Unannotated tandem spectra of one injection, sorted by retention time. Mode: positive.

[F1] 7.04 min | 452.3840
ms2 <- data.frame(Mz = c(81.0674, 83.0839, 89.0612, 102.1345, 133.0865, 177.1028, 177.1155, 178.1164, 195.1266, 221.1401, 234.0379, 239.1500, 240.1458, 241.1572, 269.2282, 284.1505, 371.1644, 435.2238),
  ab = c(123, 38, 785, 38, 890, 43, 127, 171, 41, 66, 112, 1000, 140, 140, 74, 86, 141, 42))

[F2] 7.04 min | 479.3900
ms2 <- data.frame(Mz = c(89.0607, 89.0747, 133.0853, 177.1100, 214.1305, 239.1464, 245.0957, 260.1305, 309.1149, 351.7912, 396.1219, 400.0232, 433.1311, 440.3109, 441.2824, 461.1964),
  ab = c(713, 184, 1000, 690, 126, 168, 96, 143, 108, 96, 336, 150, 114, 90, 90, 108))

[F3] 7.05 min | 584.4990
ms2 <- data.frame(Mz = c(87.0351, 87.0445, 89.0608, 133.0861, 134.0894, 177.1139, 177.1791, 178.1197, 179.1278, 221.1358, 221.1474, 222.1432, 239.1522, 265.1617, 283.1792, 327.1985, 371.2291, 372.2360),
  ab = c(50, 42, 750, 965, 70, 449, 64, 63, 38, 79, 37, 149, 90, 41, 101, 101, 1000, 238))

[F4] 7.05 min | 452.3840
ms2 <- data.frame(Mz = c(89.0615, 96.0872, 133.0849, 134.0872, 140.1438, 141.1495, 151.0996, 177.1160, 233.8034, 234.0326, 237.0824, 239.1473, 240.1512, 283.0178, 300.0165, 382.3734, 412.1346, 414.1339),
  ab = c(565, 81, 1000, 59, 344, 48, 129, 112, 72, 300, 62, 749, 69, 164, 140, 75, 299, 165))

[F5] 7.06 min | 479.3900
ms2 <- data.frame(Mz = c(89.0611, 90.0634, 133.0843, 133.0936, 151.0964, 177.1152, 195.1179, 239.9694, 265.1150, 283.1723, 283.1848, 336.0249, 360.0009, 371.8194, 376.8949, 397.1125, 441.2096, 461.4097),
  ab = c(386, 77, 234, 267, 58, 186, 198, 94, 1000, 56, 125, 59, 83, 83, 97, 86, 62, 292))

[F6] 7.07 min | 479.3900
ms2 <- data.frame(Mz = c(89.0624, 117.0924, 133.0844, 134.0888, 227.0549, 239.1519, 239.1675, 283.1773, 284.1922, 293.1409, 309.0927, 316.7635, 368.3733, 386.8655, 435.1614, 435.3401, 441.3994, 452.3230),
  ab = c(1000, 263, 382, 441, 373, 310, 178, 265, 196, 216, 147, 216, 147, 147, 333, 167, 265, 157))

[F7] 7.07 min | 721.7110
ms2 <- data.frame(Mz = c(380.3166, 381.3110, 381.3321, 439.3849, 440.3855, 667.5777),
  ab = c(1000, 128, 94, 172, 121, 73))

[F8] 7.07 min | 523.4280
ms2 <- data.frame(Mz = c(89.0597, 133.0846, 177.1113, 239.1541, 251.8542, 258.2726, 272.1439, 283.1779, 295.2681, 298.2993, 321.2575, 327.2108, 328.2222, 355.1556, 399.1195, 480.3838, 483.3469, 485.3781),
  ab = c(858, 1000, 305, 90, 249, 356, 458, 379, 90, 136, 232, 164, 102, 113, 90, 90, 226, 107))

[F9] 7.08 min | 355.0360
ms2 <- data.frame(Mz = c(73.0489, 83.0849, 101.9671, 128.8879, 158.9899, 212.9832, 226.0509, 235.8454, 249.0932, 254.8626, 254.8752, 266.9953, 267.9869, 272.0882, 312.1122, 312.9497, 317.9238, 324.3177),
  ab = c(386, 236, 242, 299, 318, 242, 818, 242, 227, 400, 918, 455, 697, 242, 1000, 242, 364, 258))

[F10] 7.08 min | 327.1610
ms2 <- data.frame(Mz = c(98.9620, 100.9566, 115.9641, 133.0806, 174.8633, 202.8607, 203.8640, 204.8523, 215.8922, 216.8852, 217.8852, 218.8878, 243.8863, 244.8828, 245.8811, 246.8831, 247.8773, 285.3012),
  ab = c(89, 86, 154, 81, 106, 128, 155, 168, 932, 307, 1000, 139, 801, 326, 825, 94, 146, 243))

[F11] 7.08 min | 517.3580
ms2 <- data.frame(Mz = c(87.0447, 89.0624, 210.0405, 297.0679, 305.1541, 309.0966, 332.8056, 341.0163, 354.7570, 369.0927, 369.3098, 404.2288, 438.2167, 473.1525, 485.5146, 507.4126, 517.3517),
  ab = c(6, 14, 5, 22, 6, 6, 6, 6, 14, 6, 8, 11, 25, 7, 16, 17, 1000))

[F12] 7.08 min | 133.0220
ms2 <- data.frame(Mz = c(109.0081, 117.9636),
  ab = c(1000, 824))

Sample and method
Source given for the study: Lecanicillium psalliotae
Acquired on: Xevo TQ MS
Strain: H35
Dataset: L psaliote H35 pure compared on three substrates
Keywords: Hyperparasite fungi
